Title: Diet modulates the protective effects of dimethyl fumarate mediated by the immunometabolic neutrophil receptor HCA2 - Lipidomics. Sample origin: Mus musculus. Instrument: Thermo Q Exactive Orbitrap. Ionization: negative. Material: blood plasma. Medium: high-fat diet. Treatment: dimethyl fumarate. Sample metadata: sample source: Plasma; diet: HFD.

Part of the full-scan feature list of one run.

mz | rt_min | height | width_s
469.781 | 0.31 | 2.6e5 | 7
483.797 | 0.31 | 2.5e5 | 7
497.813 | 0.31 | 9.6e4 | 8
352.854 | 0.31 | 8.9e4 | 7
366.869 | 0.31 | 7.8e4 | 13
465.787 | 0.31 | 6.1e4 | 7
479.803 | 0.31 | 5.4e4 | 7
293.175 | 1.18 | 8.1e4 | 4
361.162 | 1.18 | 7.0e4 | 4
1575.878 | 1.20 | 6.7e5 | 4
1177.639 | 1.20 | 4.4e5 | 4
588.895 | 1.20 | 1.7e5 | 8
656.883 | 1.20 | 8.8e4 | 4
1431.768 | 1.22 | 6.5e5 | 15
1343.715 | 1.22 | 5.5e5 | 15
500.851 | 1.22 | 5.1e5 | 7
568.838 | 1.22 | 4.9e5 | 9
1520.823 | 1.22 | 4.9e5 | 14
510.879 | 1.22 | 4.7e5 | 6
1607.869 | 1.22 | 4.7e5 | 14
1477.795 | 1.22 | 4.1e5 | 12
578.867 | 1.22 | 3.8e5 | 11
1621.802 | 1.22 | 3.8e5 | 9
584.812 | 1.22 | 3.8e5 | 12
1652.901 | 1.22 | 3.7e5 | 14
570.835 | 1.22 | 3.7e5 | 5
628.794 | 1.22 | 3.1e5 | 7
1665.825 | 1.22 | 3.1e5 | 9
1133.615 | 1.22 | 2.6e5 | 14
1489.722 | 1.22 | 2.5e5 | 11
1709.848 | 1.22 | 2.4e5 | 11
594.842 | 1.22 | 2.3e5 | 13
1534.752 | 1.22 | 2.2e5 | 11
552.773 | 1.22 | 2.2e5 | 7
1711.860 | 1.22 | 2.1e5 | 14
646.854 | 1.22 | 1.7e5 | 6
1357.645 | 1.22 | 1.5e5 | 17
550.778 | 1.25 | 6.7e5 | 7
558.809 | 1.25 | 6.2e5 | 7
540.750 | 1.25 | 6.2e5 | 7
462.733 | 1.25 | 5.8e5 | 6
1388.744 | 1.25 | 5.7e5 | 12
556.723 | 1.25 | 5.5e5 | 7
492.819 | 1.25 | 5.5e5 | 7
564.755 | 1.25 | 5.5e5 | 7
490.822 | 1.25 | 5.2e5 | 7
482.790 | 1.25 | 5.1e5 | 7
560.806 | 1.25 | 5.0e5 | 7
608.737 | 1.25 | 4.7e5 | 7
1299.688 | 1.25 | 4.7e5 | 12
624.710 | 1.25 | 4.5e5 | 7
566.752 | 1.25 | 4.2e5 | 6
508.793 | 1.25 | 4.1e5 | 7
516.825 | 1.25 | 4.1e5 | 7
472.762 | 1.25 | 4.0e5 | 9
480.793 | 1.25 | 3.9e5 | 7
1433.769 | 1.25 | 3.9e5 | 12
594.625 | 1.25 | 3.9e5 | 6
576.781 | 1.25 | 3.7e5 | 7
538.752 | 1.25 | 3.4e5 | 7
506.796 | 1.25 | 3.4e5 | 7
488.736 | 1.25 | 3.4e5 | 9
574.784 | 1.25 | 3.3e5 | 7
644.768 | 1.25 | 3.3e5 | 7
548.781 | 1.25 | 3.2e5 | 7
374.051 | 1.25 | 2.6e5 | 15
1211.638 | 1.25 | 2.3e5 | 12
1681.765 | 1.25 | 2.1e5 | 9
1168.614 | 1.25 | 2.0e5 | 10
293.048 | 1.25 | 2.0e5 | 5
288.857 | 1.25 | 1.9e5 | 7
359.118 | 1.25 | 1.6e5 | 7
1359.644 | 1.25 | 1.6e5 | 10
275.022 | 1.25 | 1.4e5 | 14
560.590 | 1.28 | 6.8e5 | 9
444.673 | 1.28 | 6.8e5 | 9
460.647 | 1.28 | 6.5e5 | 9
504.629 | 1.28 | 6.1e5 | 9
562.587 | 1.28 | 5.7e5 | 9
364.023 | 1.28 | 5.2e5 | 12
500.635 | 1.28 | 5.1e5 | 9
442.676 | 1.28 | 5.0e5 | 9
520.602 | 1.28 | 4.9e5 | 9
458.650 | 1.28 | 4.9e5 | 9
454.702 | 1.28 | 4.6e5 | 9
395.095 | 1.28 | 4.0e5 | 15
446.670 | 1.28 | 4.0e5 | 9
268.800 | 1.28 | 3.7e5 | 9
470.675 | 1.28 | 3.6e5 | 9
528.634 | 1.28 | 3.6e5 | 9
452.705 | 1.28 | 3.3e5 | 9
496.768 | 1.28 | 3.0e5 | 10
468.678 | 1.28 | 3.0e5 | 9
512.660 | 1.28 | 2.8e5 | 9
270.797 | 1.28 | 2.4e5 | 9
490.733 | 1.28 | 2.4e5 | 7
1257.662 | 1.28 | 2.2e5 | 12
1167.612 | 1.28 | 1.6e5 | 12
309.082 | 1.28 | 1.6e5 | 7
1403.671 | 1.28 | 1.3e5 | 12
327.071 | 1.32 | 1.6e5 | 15
411.060 | 1.32 | 1.2e5 | 15
385.029 | 1.32 | 1.2e5 | 11
484.982 | 1.32 | 1.1e5 | 14
256.109 | 1.32 | 1.0e5 | 8
472.100 | 1.36 | 2.1e5 | 14
335.047 | 1.41 | 4.8e5 | 15
450.118 | 1.41 | 4.5e5 | 11
398.100 | 1.41 | 3.6e5 | 11
393.254 | 1.41 | 3.4e5 | 8
281.139 | 1.41 | 3.3e5 | 11
428.111 | 1.41 | 2.9e5 | 8
357.029 | 1.41 | 2.7e5 | 23
316.041 | 1.41 | 2.1e5 | 8
496.273 | 1.41 | 2.0e5 | 11
1487.828 | 1.41 | 1.5e5 | 11
354.993 | 1.41 | 1.1e5 | 13
614.026 | 1.41 | 9.7e4 | 13
434.973 | 1.41 | 5.0e4 | 21
361.201 | 1.45 | 2.2e5 | 11
366.985 | 1.45 | 1.9e5 | 13
352.996 | 1.45 | 1.8e5 | 11
373.003 | 1.45 | 1.1e5 | 23
342.174 | 1.45 | 9.2e4 | 13
283.025 | 1.45 | 8.9e4 | 10
375.184 | 1.45 | 8.5e4 | 13
368.984 | 1.45 | 6.7e4 | 20
439.246 | 1.50 | 5.7e5 | 12
283.155 | 1.50 | 4.3e5 | 19
449.275 | 1.50 | 4.2e5 | 12
347.003 | 1.50 | 3.8e5 | 19
359.189 | 1.50 | 1.5e5 | 12
341.999 | 1.55 | 3.5e5 | 44
315.127 | 1.55 | 2.0e5 | 12
331.191 | 1.55 | 1.9e5 | 9
348.998 | 1.55 | 1.7e5 | 16
321.137 | 1.55 | 1.3e5 | 10
403.270 | 1.55 | 9.4e4 | 12
681.055 | 1.55 | 7.9e4 | 25
505.317 | 1.55 | 4.9e4 | 15
407.280 | 1.58 | 4.6e5 | 11
556.325 | 1.58 | 2.3e5 | 11
497.167 | 1.58 | 1.4e5 | 13
427.169 | 1.58 | 1.0e5 | 9
366.098 | 1.58 | 9.9e4 | 9
709.052 | 1.58 | 9.6e4 | 16
401.254 | 1.58 | 9.1e4 | 11
496.304 | 1.58 | 8.0e4 | 11
747.007 | 1.58 | 7.2e4 | 16
353.010 | 1.58 | 6.8e4 | 12
334.125 | 1.58 | 6.2e4 | 18
659.071 | 1.58 | 5.9e4 | 8
507.333 | 1.58 | 5.2e4 | 10
300.005 | 1.61 | 3.4e5 | 45
365.023 | 1.61 | 3.2e5 | 10
419.079 | 1.61 | 2.1e5 | 10
309.040 | 1.61 | 1.9e5 | 10
305.917 | 1.61 | 1.6e5 | 8
405.264 | 1.61 | 1.2e5 | 10
725.020 | 1.61 | 1.1e5 | 15
687.069 | 1.61 | 1.1e5 | 15
367.020 | 1.61 | 9.6e4 | 10
731.034 | 1.61 | 8.1e4 | 11
658.068 | 1.61 | 8.0e4 | 31
643.105 | 1.61 | 6.3e4 | 16
693.085 | 1.61 | 5.6e4 | 16
674.034 | 1.61 | 5.3e4 | 30
740.992 | 1.61 | 5.0e4 | 22
373.178 | 1.61 | 4.5e4 | 8
605.157 | 1.61 | 3.4e4 | 24
665.086 | 1.66 | 1.2e5 | 19
703.038 | 1.66 | 8.8e4 | 19
680.050 | 1.66 | 7.2e4 | 20
719.008 | 1.66 | 5.1e4 | 19
753.022 | 1.66 | 3.8e4 | 18
255.160 | 1.66 | 3.6e4 | 12
1077.045 | 1.66 | 3.4e4 | 11
395.243 | 1.68 | 4.2e5 | 13
431.220 | 1.68 | 1.9e5 | 11
438.213 | 1.68 | 1.1e5 | 12
702.033 | 1.68 | 4.4e4 | 31
313.238 | 1.72 | 3.0e5 | 21
293.176 | 1.72 | 1.6e5 | 20
309.170 | 1.72 | 8.4e4 | 13
491.338 | 1.72 | 7.6e4 | 10
393.228 | 1.72 | 5.9e4 | 11
384.185 | 1.72 | 5.2e4 | 11
467.242 | 1.72 | 3.8e4 | 8
349.238 | 1.74 | 1.6e5 | 12
311.223 | 1.74 | 1.4e5 | 31
457.213 | 1.74 | 6.3e4 | 12
459.210 | 1.74 | 5.7e4 | 11
775.485 | 1.74 | 4.1e4 | 14
604.326 | 1.74 | 4.0e4 | 25
257.176 | 1.77 | 1.5e5 | 10
267.114 | 1.77 | 1.5e5 | 10
420.218 | 1.77 | 1.1e5 | 11
263.165 | 1.77 | 6.2e4 | 12
269.176 | 1.77 | 6.1e4 | 12
696.018 | 1.77 | 5.7e4 | 33
387.275 | 1.77 | 4.8e4 | 18
343.003 | 1.77 | 4.0e4 | 27
348.233 | 1.77 | 3.8e4 | 11
525.299 | 1.77 | 3.6e4 | 10
493.190 | 1.77 | 3.4e4 | 8
341.197 | 1.80 | 6.0e4 | 12
484.268 | 1.80 | 4.0e4 | 13
281.176 | 1.82 | 1.4e5 | 12
391.285 | 1.82 | 4.1e4 | 17
410.201 | 1.82 | 4.0e4 | 10
356.190 | 1.84 | 3.5e4 | 10
584.357 | 1.86 | 4.0e4 | 12
445.296 | 1.88 | 4.7e4 | 16
718.001 | 1.88 | 4.6e4 | 28
343.973 | 1.88 | 3.4e4 | 31
315.041 | 1.91 | 5.5e5 | 66
343.062 | 1.91 | 5.4e4 | 12
578.310 | 1.91 | 4.0e4 | 11
305.174 | 1.91 | 3.4e4 | 12
283.191 | 1.94 | 3.9e5 | 12
295.191 | 1.94 | 2.7e5 | 11
277.181 | 1.94 | 2.1e5 | 10
403.066 | 1.94 | 1.1e5 | 9
534.284 | 1.94 | 5.4e4 | 11
414.232 | 1.94 | 4.5e4 | 10
655.444 | 1.94 | 4.1e4 | 23
321.207 | 1.97 | 4.7e4 | 14
350.126 | 1.97 | 3.7e4 | 10
315.137 | 1.97 | 3.4e4 | 8
297.153 | 2.00 | 2.9e5 | 11
688.998 | 2.02 | 4.0e4 | 36
309.207 | 2.05 | 1.0e5 | 19
485.069 | 2.07 | 1.7e5 | 12
610.316 | 2.15 | 7.3e4 | 12
550.295 | 2.15 | 5.4e4 | 18
586.316 | 2.17 | 7.2e4 | 9
309.174 | 2.20 | 3.0e5 | 12
315.254 | 2.20 | 1.1e5 | 10
710.980 | 2.20 | 8.4e4 | 44
526.294 | 2.20 | 3.9e4 | 9
285.207 | 2.22 | 1.8e5 | 12
501.300 | 2.22 | 4.5e4 | 9
547.958 | 2.22 | 4.0e4 | 23
536.300 | 2.25 | 1.7e5 | 20
323.223 | 2.25 | 5.0e4 | 4
476.278 | 2.25 | 3.9e4 | 7
630.303 | 2.27 | 1.6e5 | 11
580.287 | 2.27 | 9.0e4 | 9
277.217 | 2.27 | 8.8e4 | 11
698.291 | 2.27 | 7.6e4 | 11
641.464 | 2.27 | 5.5e4 | 9
606.342 | 2.27 | 5.5e4 | 7
310.177 | 2.27 | 5.4e4 | 12
861.312 | 2.27 | 5.2e4 | 6
452.278 | 2.32 | 4.8e5 | 10
687.277 | 2.32 | 1.5e5 | 8
391.285 | 2.35 | 6.0e5 | 10
353.200 | 2.35 | 4.1e5 | 10
421.226 | 2.35 | 2.1e5 | 10
311.223 | 2.35 | 1.8e5 | 15
431.316 | 2.35 | 6.6e4 | 8
295.228 | 2.35 | 6.1e4 | 11
429.300 | 2.38 | 4.6e5 | 9
680.318 | 2.42 | 4.4e5 | 9
327.232 | 2.46 | 5.8e5 | 12
386.237 | 2.51 | 3.1e5 | 11
1243.633 | 2.56 | 5.7e5 | 21
293.177 | 2.56 | 5.4e5 | 18
344.005 | 2.62 | 3.7e5 | 24
466.293 | 2.66 | 5.2e5 | 12
552.329 | 2.86 | 5.1e5 | 11
315.041 | 2.86 | 2.3e5 | 17
329.248 | 2.90 | 6.0e5 | 14
1177.663 | 2.90 | 5.7e5 | 11
682.332 | 2.90 | 5.0e5 | 11
305.248 | 2.90 | 4.1e5 | 11
361.163 | 2.90 | 1.9e5 | 14
597.304 | 2.95 | 4.4e5 | 11
1607.013 | 2.95 | 3.0e5 | 11
658.371 | 2.95 | 2.7e5 | 11
329.046 | 2.95 | 2.2e5 | 11
658.333 | 2.95 | 1.6e5 | 11
2052.334 | 3.14 | 6.8e5 | 11
1666.967 | 3.14 | 5.9e5 | 15
481.256 | 3.19 | 4.1e5 | 20
610.371 | 3.30 | 6.3e5 | 12
1223.667 | 3.30 | 4.8e5 | 9
528.309 | 3.30 | 4.3e5 | 9
1197.652 | 3.30 | 3.4e5 | 12
1162.724 | 3.30 | 3.0e5 | 9
484.331 | 3.34 | 4.7e5 | 8
315.041 | 3.34 | 2.5e5 | 39
2146.298 | 3.34 | 2.3e5 | 11
702.320 | 3.39 | 4.1e5 | 11
2103.276 | 3.39 | 2.1e5 | 11
546.280 | 3.39 | 2.0e5 | 8
1926.169 | 3.44 | 4.9e5 | 14
1970.197 | 3.44 | 4.5e5 | 17
2014.219 | 3.44 | 3.7e5 | 17
2059.247 | 3.44 | 3.5e5 | 11
496.304 | 3.44 | 1.0e5 | 11
653.405 | 3.48 | 6.7e5 | 14
524.335 | 3.48 | 6.0e5 | 14
1838.119 | 3.48 | 5.9e5 | 17
1794.094 | 3.48 | 5.9e5 | 20
1882.144 | 3.48 | 5.0e5 | 17
464.314 | 3.48 | 4.7e5 | 11
701.426 | 3.48 | 2.4e5 | 11
1973.205 | 3.48 | 1.7e5 | 11
307.264 | 3.48 | 1.3e5 | 17
589.334 | 3.48 | 5.8e4 | 19
744.292 | 3.48 | 5.7e4 | 11
347.295 | 3.48 | 5.3e4 | 17
299.258 | 3.48 | 4.7e4 | 14
1750.068 | 3.53 | 5.9e5 | 17
691.398 | 3.53 | 2.0e5 | 11
391.285 | 3.53 | 6.1e4 | 22
344.004 | 3.53 | 5.8e4 | 25
1818.054 | 3.53 | 4.9e4 | 11
676.162 | 3.53 | 4.4e4 | 17
1706.043 | 3.58 | 5.6e5 | 19
1662.018 | 3.58 | 4.3e5 | 17
594.339 | 3.58 | 1.2e5 | 14
469.781 | 3.58 | 1.2e5 | 14
339.199 | 3.58 | 1.0e5 | 33
582.356 | 3.58 | 1.0e5 | 11
570.377 | 3.58 | 3.7e4 | 9
1617.990 | 3.62 | 3.4e5 | 20
1573.965 | 3.62 | 2.6e5 | 17
622.333 | 3.62 | 2.5e5 | 17
269.248 | 3.62 | 1.8e5 | 20
413.306 | 3.62 | 1.7e5 | 8
690.321 | 3.62 | 1.5e5 | 14
344.997 | 3.62 | 1.2e5 | 28
463.290 | 3.62 | 8.9e4 | 17
758.308 | 3.62 | 8.7e4 | 14
297.243 | 3.62 | 5.1e4 | 32
600.167 | 3.62 | 3.5e4 | 11
602.162 | 3.67 | 4.7e5 | 22
1229.331 | 3.67 | 2.1e5 | 17
1529.940 | 3.67 | 2.1e5 | 14
1485.913 | 3.67 | 1.3e5 | 20
674.184 | 3.67 | 1.2e5 | 19
658.173 | 3.67 | 1.1e5 | 19
674.219 | 3.67 | 1.1e5 | 17
568.177 | 3.67 | 6.0e4 | 17
540.161 | 3.67 | 4.7e4 | 11
826.296 | 3.67 | 3.6e4 | 11
490.329 | 3.67 | 3.6e4 | 14
580.362 | 3.72 | 3.5e5 | 13
520.341 | 3.72 | 2.4e5 | 13
682.150 | 3.72 | 1.9e5 | 19
466.294 | 3.72 | 1.3e5 | 11
750.137 | 3.72 | 1.3e5 | 17
438.299 | 3.72 | 1.2e5 | 11
620.355 | 3.72 | 8.5e4 | 11
524.300 | 3.72 | 7.8e4 | 14
1441.886 | 3.72 | 7.3e4 | 17
699.078 | 3.72 | 5.2e4 | 11
453.262 | 3.72 | 4.7e4 | 11
557.108 | 3.76 | 4.5e5 | 13
485.069 | 3.76 | 4.0e5 | 13
462.299 | 3.76 | 2.2e5 | 13
667.308 | 3.76 | 1.4e5 | 22
271.228 | 3.76 | 6.7e4 | 8
678.080 | 3.81 | 2.6e5 | 10
313.238 | 3.81 | 1.8e5 | 10
390.268 | 3.81 | 1.5e5 | 10
489.277 | 3.81 | 1.0e5 | 10
489.306 | 3.81 | 1.0e5 | 15
618.377 | 3.81 | 7.8e4 | 15
1132.684 | 3.81 | 6.2e4 | 13
558.355 | 3.81 | 5.1e4 | 18
424.285 | 3.84 | 2.1e5 | 9
419.317 | 3.84 | 1.6e5 | 23
393.301 | 3.84 | 1.5e5 | 9
626.321 | 3.84 | 1.5e5 | 8
1956.024 | 3.84 | 1.4e5 | 8
1889.044 | 3.84 | 1.2e5 | 8
694.429 | 3.84 | 1.2e5 | 9
373.311 | 3.84 | 1.1e5 | 9
533.333 | 3.84 | 7.5e4 | 9
533.384 | 3.84 | 7.3e4 | 12
415.283 | 3.84 | 3.8e4 | 12
362.166 | 3.84 | 3.7e4 | 12
1363.675 | 3.89 | 4.1e5 | 8
840.311 | 3.89 | 2.5e5 | 9
535.400 | 3.89 | 1.7e5 | 11
694.308 | 3.89 | 9.5e4 | 9
417.301 | 3.89 | 7.9e4 | 12
589.447 | 3.89 | 5.8e4 | 12
644.394 | 3.92 | 2.2e5 | 6
773.328 | 3.92 | 1.8e5 | 11
782.279 | 3.92 | 1.4e5 | 8
2867.754 | 3.94 | 3.6e5 | 10
293.175 | 3.94 | 2.8e5 | 26
2410.382 | 3.94 | 2.4e5 | 12
1217.668 | 3.94 | 2.3e5 | 22
558.332 | 3.97 | 6.5e5 | 15
1135.751 | 3.97 | 5.0e5 | 13
